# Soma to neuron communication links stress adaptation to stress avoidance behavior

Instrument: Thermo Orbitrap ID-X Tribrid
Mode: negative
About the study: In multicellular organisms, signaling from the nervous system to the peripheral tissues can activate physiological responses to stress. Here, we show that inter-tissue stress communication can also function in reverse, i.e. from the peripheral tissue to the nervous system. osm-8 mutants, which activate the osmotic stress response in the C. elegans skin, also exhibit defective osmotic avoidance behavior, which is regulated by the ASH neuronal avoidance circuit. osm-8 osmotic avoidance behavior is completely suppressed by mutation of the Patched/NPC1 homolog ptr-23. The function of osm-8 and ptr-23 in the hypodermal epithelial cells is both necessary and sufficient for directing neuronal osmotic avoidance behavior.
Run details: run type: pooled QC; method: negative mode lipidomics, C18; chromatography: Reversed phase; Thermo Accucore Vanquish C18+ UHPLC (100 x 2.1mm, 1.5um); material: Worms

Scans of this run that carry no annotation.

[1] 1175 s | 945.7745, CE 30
845.695	100
395.780	100
743.934	96
817.261	94
831.402	94
214.211	94
360.858	92
190.026	91
275.120	91
200.178	90
447.705	90
124.969	87
103.864	87
423.653	87
311.178	87
696.843	86
443.509	85
248.235	85
800.957	84
210.876	84
327.367	83
638.087	83
913.177	83
661.117	83
99.106	82
324.192	82
604.426	81
340.201	81

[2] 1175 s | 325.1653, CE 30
325.314	100
325.237	85
325.179	62
324.964	49

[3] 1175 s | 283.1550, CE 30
283.264	100
283.197	1
283.347	1

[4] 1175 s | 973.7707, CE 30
399.854	100
800.643	100
215.922	99
245.832	97

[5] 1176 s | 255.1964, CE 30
255.198	100
173.047	9

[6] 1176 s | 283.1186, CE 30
283.264	100
282.252	1
283.198	1
283.155	1

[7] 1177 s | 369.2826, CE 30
369.286	100
59.014	33
99.009	18
207.144	14
244.840	14
84.055	14
138.895	13

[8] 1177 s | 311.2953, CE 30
311.298	100
223.207	57
267.197	39

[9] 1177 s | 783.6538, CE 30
724.685	100
466.425	15
325.258	15
458.362	14
244.843	13
736.078	12
397.375	12
384.409	11

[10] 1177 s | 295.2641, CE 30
295.265	100
135.129	16
246.295	14

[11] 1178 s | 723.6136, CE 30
664.658	100
663.650	45
81.895	12
106.894	11
157.977	10

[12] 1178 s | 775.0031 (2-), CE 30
305.248	100
303.232	36
306.253	21
715.591	15
152.996	14
441.240	12
304.237	7
439.226	5
307.263	3
305.203	3
1244.764	2
791.871	2
442.245	2
756.166	2
